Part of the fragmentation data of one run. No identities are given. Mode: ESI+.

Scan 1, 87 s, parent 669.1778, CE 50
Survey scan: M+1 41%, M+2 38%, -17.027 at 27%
[88.994, 27]
[124.980, 22]
[139.112, 27]
[497.148, 23]
[498.147, 44]
[549.381, 30]
[557.164, 70]
[616.180, 100]
[639.047, 24]

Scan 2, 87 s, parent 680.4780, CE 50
[83.841, 78]
[97.373, 70]
[260.185, 100]
[308.530, 83]
[387.889, 85]
[480.211, 96]

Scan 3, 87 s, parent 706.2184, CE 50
[94.876, 26]
[194.090, 27]
[231.154, 33]
[497.143, 44]
[498.151, 77]
[557.161, 53]
[616.178, 100]

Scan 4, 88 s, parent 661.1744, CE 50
[468.107, 11]
[469.112, 10]
[470.118, 13]
[482.122, 16]
[483.124, 47]
[484.138, 17]
[485.141, 62]
[497.142, 55]
[498.150, 100]
[499.157, 11]
[543.151, 16]
[544.153, 51]
[556.156, 10]
[557.162, 75]
[558.171, 11]
[615.162, 16]
[616.180, 45]
[617.179, 28]

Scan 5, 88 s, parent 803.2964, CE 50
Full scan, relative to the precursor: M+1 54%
[93.925, 11]
[136.822, 9]
[467.477, 11]
[483.130, 13]
[497.142, 35]
[498.146, 58]
[557.162, 88]
[616.175, 100]

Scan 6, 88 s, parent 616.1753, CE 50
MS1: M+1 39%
[468.102, 4]
[469.109, 2]
[482.118, 6]
[483.126, 12]
[496.134, 2]
[497.142, 38]
[498.150, 64]
[557.162, 79]
[616.176, 100]

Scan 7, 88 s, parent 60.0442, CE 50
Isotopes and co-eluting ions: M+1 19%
[42.034, 1]
[43.018, 38]
[60.044, 100]

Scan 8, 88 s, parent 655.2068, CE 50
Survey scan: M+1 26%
[104.984, 65]
[190.053, 100]
[349.995, 70]
[430.002, 64]

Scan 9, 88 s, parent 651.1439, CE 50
[132.823, 12]
[201.791, 12]
[482.116, 27]
[483.126, 37]
[497.143, 33]
[498.150, 36]
[541.129, 22]
[542.143, 21]
[557.165, 39]
[600.137, 18]
[615.169, 100]
[616.176, 20]
[622.121, 15]
[651.145, 26]

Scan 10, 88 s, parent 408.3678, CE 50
[50.233, 69]
[89.060, 100]
[249.675, 79]

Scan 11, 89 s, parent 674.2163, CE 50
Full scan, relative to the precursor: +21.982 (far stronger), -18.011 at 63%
[477.770, 82]
[498.148, 67]
[499.152, 64]
[522.796, 60]
[558.170, 83]
[558.802, 57]
[617.178, 100]

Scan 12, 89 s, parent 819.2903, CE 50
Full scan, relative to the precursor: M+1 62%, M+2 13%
[110.853, 2]
[468.104, 4]
[481.109, 3]
[482.119, 7]
[483.126, 17]
[484.132, 2]
[497.143, 42]
[498.150, 59]
[557.164, 86]
[557.276, 3]
[616.176, 100]

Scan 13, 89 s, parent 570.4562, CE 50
[69.440, 100]
[70.751, 93]
[79.463, 89]
[128.672, 90]
[133.087, 90]
[150.826, 88]
[435.195, 96]

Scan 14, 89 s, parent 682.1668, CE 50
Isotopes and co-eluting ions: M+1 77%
[138.928, 57]
[519.143, 100]
[542.241, 78]
[609.386, 65]

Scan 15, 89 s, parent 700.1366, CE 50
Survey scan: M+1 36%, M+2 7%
[84.898, 83]
[142.836, 83]
[201.214, 79]
[267.809, 86]
[374.110, 100]
[601.468, 95]

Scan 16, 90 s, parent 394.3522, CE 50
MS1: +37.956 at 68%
[70.458, 57]
[89.117, 61]
[94.784, 54]
[156.943, 59]
[234.640, 60]
[394.352, 100]

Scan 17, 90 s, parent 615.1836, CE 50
[466.102, 3]
[467.110, 6]
[468.109, 3]
[469.122, 2]
[470.131, 2]
[480.120, 4]
[481.126, 11]
[482.132, 17]
[483.130, 5]
[495.144, 11]
[496.150, 59]
[497.155, 81]
[498.150, 21]
[542.149, 2]
[555.166, 5]
[556.170, 76]
[557.163, 22]
[615.183, 100]

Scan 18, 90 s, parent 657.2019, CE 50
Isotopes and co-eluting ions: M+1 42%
[148.875, 14]
[381.444, 17]
[439.920, 14]
[497.142, 19]
[498.152, 41]
[522.840, 19]
[557.162, 72]
[616.173, 100]

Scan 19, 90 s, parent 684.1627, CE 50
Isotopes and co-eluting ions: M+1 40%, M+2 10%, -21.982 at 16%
[73.047, 5]
[497.142, 8]
[498.148, 24]
[521.139, 100]
[535.153, 9]
[550.182, 5]
[557.168, 8]
[562.166, 6]
[579.147, 15]
[593.162, 6]
[594.169, 51]
[612.179, 21]
[638.160, 9]
[656.170, 17]

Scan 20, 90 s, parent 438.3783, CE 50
[67.561, 49]
[80.382, 48]
[89.060, 100]
[131.316, 55]
[148.100, 50]

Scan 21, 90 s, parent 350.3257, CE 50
[165.192, 100]
[241.180, 90]
[282.337, 90]
[333.083, 93]

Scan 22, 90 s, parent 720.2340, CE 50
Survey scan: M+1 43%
[497.145, 31]
[498.150, 69]
[557.164, 77]
[616.177, 100]

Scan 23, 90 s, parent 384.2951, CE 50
[51.110, 100]
[62.082, 84]
[156.591, 87]

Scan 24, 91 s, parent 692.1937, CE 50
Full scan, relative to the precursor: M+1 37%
[466.110, 3]
[480.123, 6]
[481.130, 12]
[495.147, 37]
[496.155, 60]
[555.168, 69]
[614.180, 100]

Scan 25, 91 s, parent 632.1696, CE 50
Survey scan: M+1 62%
[455.099, 7]
[457.113, 7]
[470.119, 11]
[471.126, 29]
[472.136, 11]
[485.137, 14]
[486.142, 10]
[499.122, 12]
[513.137, 10]
[514.142, 22]
[530.140, 11]
[544.161, 6]
[545.163, 10]
[559.150, 7]
[572.139, 8]
[573.156, 48]
[603.180, 6]
[632.172, 100]

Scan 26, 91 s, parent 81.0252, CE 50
[42.034, 14]
[48.991, 3]
[63.006, 49]
[64.014, 15]
[64.986, 3]
[65.993, 100]

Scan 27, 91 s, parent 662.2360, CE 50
[469.110, 14]
[470.113, 20]
[482.119, 19]
[483.126, 17]
[484.128, 57]
[485.140, 40]
[486.145, 71]
[498.151, 75]
[499.152, 100]
[543.136, 20]
[544.153, 20]
[545.162, 63]
[557.156, 17]
[558.165, 65]
[603.164, 15]
[616.173, 31]
[617.181, 51]
[618.195, 15]

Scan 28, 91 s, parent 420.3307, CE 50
[51.251, 70]
[55.127, 72]
[104.934, 79]
[107.974, 72]
[108.362, 72]
[171.138, 100]
[188.341, 72]

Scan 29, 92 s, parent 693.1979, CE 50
[281.169, 4]
[312.369, 4]
[468.107, 5]
[469.122, 4]
[481.125, 8]
[482.126, 19]
[483.125, 11]
[495.147, 9]
[496.151, 46]
[497.151, 66]
[498.149, 39]
[555.172, 11]
[556.170, 73]
[556.267, 5]
[557.163, 45]
[614.178, 9]
[615.183, 100]
[616.175, 63]

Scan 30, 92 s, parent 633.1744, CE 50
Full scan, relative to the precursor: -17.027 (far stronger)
[290.819, 7]
[309.387, 8]
[413.731, 7]
[457.114, 9]
[471.125, 13]
[472.132, 28]
[473.129, 10]
[486.147, 11]
[487.146, 11]
[497.142, 15]
[498.152, 21]
[515.150, 13]
[531.147, 9]
[559.135, 9]
[573.152, 9]
[574.164, 38]
[633.174, 100]

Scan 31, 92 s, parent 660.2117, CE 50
[497.144, 45]
[498.149, 58]
[498.713, 13]
[557.158, 78]
[559.149, 17]
[573.155, 29]
[616.173, 100]
[632.174, 45]

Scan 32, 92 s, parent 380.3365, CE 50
[61.110, 92]
[169.275, 94]
[190.873, 97]
[229.945, 96]
[354.420, 100]

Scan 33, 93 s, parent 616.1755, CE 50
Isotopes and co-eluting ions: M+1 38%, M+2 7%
[468.098, 3]
[469.106, 6]
[471.120, 2]
[482.114, 4]
[483.122, 10]
[484.129, 18]
[485.137, 3]
[497.139, 12]
[498.145, 71]
[499.153, 93]
[557.161, 6]
[558.166, 100]

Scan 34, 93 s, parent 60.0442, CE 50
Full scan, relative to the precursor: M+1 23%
[42.034, 1]
[43.018, 36]
[60.044, 100]

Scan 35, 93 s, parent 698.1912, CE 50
[96.040, 14]
[346.810, 14]
[483.126, 18]
[498.147, 24]
[499.151, 59]
[500.158, 64]
[559.172, 84]
[561.172, 25]
[617.182, 18]
[618.185, 100]
[620.185, 42]

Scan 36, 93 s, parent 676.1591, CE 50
[263.984, 54]
[342.858, 58]
[354.835, 65]
[630.163, 100]

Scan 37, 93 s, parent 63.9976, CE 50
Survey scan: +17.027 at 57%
[42.564, 30]
[46.995, 78]
[55.854, 34]
[63.998, 100]

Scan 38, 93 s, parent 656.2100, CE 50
[72.658, 78]
[73.638, 82]
[82.402, 100]
[148.294, 91]
[221.579, 92]
[616.140, 83]

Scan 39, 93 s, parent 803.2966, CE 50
[242.249, 17]
[307.811, 18]
[483.135, 19]
[497.143, 40]
[498.153, 58]
[499.563, 18]
[557.163, 76]
[616.173, 100]

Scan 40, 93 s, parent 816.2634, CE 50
[98.046, 23]
[150.807, 25]
[161.892, 22]
[291.811, 32]
[498.144, 37]
[558.169, 56]
[616.191, 29]
[617.182, 100]
[710.091, 25]

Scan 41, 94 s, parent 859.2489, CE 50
[144.162, 6]
[250.191, 5]
[409.351, 5]
[468.097, 5]
[482.128, 6]
[483.126, 20]
[497.144, 33]
[498.151, 57]
[556.174, 7]
[557.161, 77]
[616.177, 100]
[617.170, 5]

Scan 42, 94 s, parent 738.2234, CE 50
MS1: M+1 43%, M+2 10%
[78.922, 17]
[497.142, 53]
[498.151, 70]
[557.165, 60]
[616.173, 100]
[726.797, 19]

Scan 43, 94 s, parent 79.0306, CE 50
[42.034, 16]
[61.011, 51]
[62.018, 12]
[62.990, 4]
[63.998, 100]

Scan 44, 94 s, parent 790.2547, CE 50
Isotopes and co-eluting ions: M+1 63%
[215.804, 20]
[306.672, 19]
[372.343, 20]
[384.359, 18]
[497.142, 40]
[498.150, 75]
[557.164, 77]
[609.383, 18]
[616.172, 100]

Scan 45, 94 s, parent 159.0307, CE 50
[47.864, 84]
[77.178, 100]

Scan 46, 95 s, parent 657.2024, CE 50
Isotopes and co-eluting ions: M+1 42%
[83.901, 49]
[265.978, 63]
[334.328, 44]
[460.660, 46]
[498.151, 100]
[541.126, 49]
[557.160, 69]
[616.165, 90]

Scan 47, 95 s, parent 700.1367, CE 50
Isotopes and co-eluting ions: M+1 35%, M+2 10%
[274.702, 48]
[449.408, 40]
[497.146, 47]
[552.682, 39]
[610.145, 100]

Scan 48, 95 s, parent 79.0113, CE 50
[42.034, 16]
[46.995, 3]
[61.011, 55]
[62.018, 13]
[62.990, 6]
[63.998, 100]

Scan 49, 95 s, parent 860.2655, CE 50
[271.141, 22]
[282.252, 22]
[290.135, 23]
[483.118, 24]
[498.149, 100]
[499.153, 52]
[557.167, 97]
[558.170, 72]
[616.178, 64]
[617.183, 84]

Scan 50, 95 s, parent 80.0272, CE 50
[42.034, 5]
[47.994, 1]
[62.010, 5]
[62.014, 11]
[62.990, 1]
[63.018, 1]
[63.022, 2]
[63.998, 14]
[64.997, 9]
[65.001, 13]
[80.025, 100]

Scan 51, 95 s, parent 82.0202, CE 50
[43.078, 8]
[45.850, 10]
[53.592, 8]
[62.422, 10]
[65.993, 13]
[66.997, 12]
[82.020, 100]

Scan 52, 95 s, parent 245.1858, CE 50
[59.439, 100]
[89.355, 95]

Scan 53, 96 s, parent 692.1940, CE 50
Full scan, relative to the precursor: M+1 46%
[79.956, 4]
[208.883, 4]
[237.781, 4]
[302.114, 4]
[317.741, 4]
[466.108, 5]
[481.127, 9]
[495.147, 43]
[496.156, 59]
[555.167, 78]
[614.181, 100]

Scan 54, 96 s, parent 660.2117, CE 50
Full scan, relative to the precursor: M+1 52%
[455.102, 14]
[468.104, 21]
[469.113, 17]
[482.120, 20]
[483.125, 32]
[484.131, 23]
[485.142, 52]
[497.146, 48]
[498.149, 100]
[499.156, 25]
[543.149, 21]
[544.155, 59]
[557.163, 67]
[558.170, 29]
[602.158, 15]
[615.165, 22]
[616.181, 40]
[617.190, 43]

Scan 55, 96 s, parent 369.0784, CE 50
[80.642, 62]
[261.022, 100]

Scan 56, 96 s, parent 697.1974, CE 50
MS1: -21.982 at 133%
[81.070, 13]
[307.306, 14]
[368.735, 14]
[469.108, 15]
[484.132, 18]
[498.149, 74]
[499.152, 65]
[500.152, 18]
[501.162, 17]
[558.167, 86]
[559.172, 15]
[560.173, 50]
[616.183, 21]
[617.179, 100]
[619.182, 83]

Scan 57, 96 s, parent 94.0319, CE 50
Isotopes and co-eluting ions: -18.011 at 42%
[45.933, 9]
[50.968, 9]
[71.879, 8]
[94.032, 100]

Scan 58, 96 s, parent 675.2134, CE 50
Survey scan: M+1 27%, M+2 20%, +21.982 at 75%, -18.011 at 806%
[108.041, 44]
[205.817, 43]
[498.144, 77]
[558.172, 55]
[616.171, 91]
[617.185, 100]

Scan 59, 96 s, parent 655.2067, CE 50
[94.647, 79]
[139.749, 92]
[566.371, 100]

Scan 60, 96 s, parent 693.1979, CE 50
[123.851, 11]
[198.179, 12]
[295.778, 12]
[386.378, 10]
[482.134, 16]
[496.153, 52]
[497.157, 55]
[498.151, 29]
[556.173, 76]
[557.164, 27]
[614.185, 17]
[615.183, 100]
[616.176, 42]

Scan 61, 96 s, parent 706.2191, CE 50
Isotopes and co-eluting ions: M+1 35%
[84.972, 38]
[243.228, 52]
[247.244, 53]
[482.469, 47]
[616.173, 49]
[617.184, 100]
[697.936, 44]

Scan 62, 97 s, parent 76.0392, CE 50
[76.039, 100]

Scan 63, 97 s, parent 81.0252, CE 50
[42.034, 14]
[48.991, 3]
[61.011, 2]
[63.006, 46]
[64.014, 10]
[64.986, 3]
[65.993, 100]

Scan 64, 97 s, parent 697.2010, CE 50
[213.864, 17]
[278.157, 15]
[484.133, 21]
[497.139, 19]
[498.147, 67]
[499.158, 70]
[500.157, 26]
[501.152, 28]
[516.761, 15]
[558.169, 98]
[559.169, 17]
[560.172, 61]
[617.175, 100]
[619.188, 92]

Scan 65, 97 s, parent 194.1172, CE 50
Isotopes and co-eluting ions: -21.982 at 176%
[45.064, 32]
[58.065, 34]
[107.049, 35]
[135.044, 100]
[194.117, 52]

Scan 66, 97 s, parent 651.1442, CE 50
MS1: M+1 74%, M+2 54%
[201.768, 20]
[374.460, 19]
[482.113, 43]
[483.128, 53]
[496.127, 23]
[497.145, 45]
[498.150, 40]
[541.127, 18]
[542.142, 38]
[557.165, 44]
[615.170, 100]
[616.183, 22]
[651.145, 25]

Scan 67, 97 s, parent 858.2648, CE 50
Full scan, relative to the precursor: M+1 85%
[497.143, 43]
[498.151, 72]
[557.164, 72]
[613.888, 40]
[616.176, 100]

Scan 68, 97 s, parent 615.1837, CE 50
[466.102, 2]
[467.107, 5]
[468.111, 2]
[480.120, 4]
[481.127, 8]
[482.130, 11]
[483.127, 5]
[495.145, 7]
[496.150, 41]
[497.155, 64]
[498.149, 19]
[542.155, 1]
[555.164, 5]
[556.057, 1]
[556.171, 62]
[557.163, 16]
[615.184, 100]

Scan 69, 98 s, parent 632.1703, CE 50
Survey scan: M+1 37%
[101.117, 14]
[102.967, 15]
[236.821, 15]
[470.120, 16]
[471.124, 32]
[485.152, 34]
[486.148, 22]
[499.131, 20]
[513.138, 26]
[514.145, 18]
[530.147, 19]
[544.152, 20]
[573.158, 58]
[603.167, 32]
[604.178, 22]
[632.174, 100]

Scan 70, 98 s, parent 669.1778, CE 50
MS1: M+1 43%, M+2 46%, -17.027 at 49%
[168.871, 32]
[228.262, 35]
[315.727, 34]
[498.151, 60]
[557.164, 100]
[616.174, 87]

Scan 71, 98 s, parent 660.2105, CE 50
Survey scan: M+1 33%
[94.864, 12]
[184.866, 12]
[411.718, 14]
[497.145, 26]
[498.150, 77]
[543.155, 12]
[557.164, 86]
[573.157, 17]
[616.176, 100]
[632.171, 26]

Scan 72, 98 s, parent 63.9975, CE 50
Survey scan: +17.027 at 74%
[48.081, 100]
[49.220, 97]
[56.856, 96]

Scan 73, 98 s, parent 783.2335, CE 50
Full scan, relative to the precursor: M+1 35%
[151.966, 4]
[371.384, 5]
[479.506, 5]
[482.120, 8]
[483.129, 15]
[483.896, 5]
[497.141, 35]
[498.150, 59]
[557.163, 90]
[557.262, 7]
[616.177, 100]

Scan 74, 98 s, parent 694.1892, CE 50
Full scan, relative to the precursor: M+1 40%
[132.931, 19]
[161.212, 20]
[210.142, 19]
[484.129, 28]
[498.147, 71]
[499.153, 77]
[500.148, 35]
[501.157, 31]
[558.167, 72]
[560.172, 38]
[616.180, 30]
[617.179, 100]
[619.187, 80]

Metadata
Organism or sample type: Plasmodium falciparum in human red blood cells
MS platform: Thermo Orbitrap Exploris 240
Sample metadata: material: red blood cells; strain: PfD7-GFP; health: infected; treatment: vehicle (DMSO); time: 12 h; chromatography: HILIC; Atlantis Premier BEH Z-HILIC (100 x 2.1mm, 1.7um)
Title: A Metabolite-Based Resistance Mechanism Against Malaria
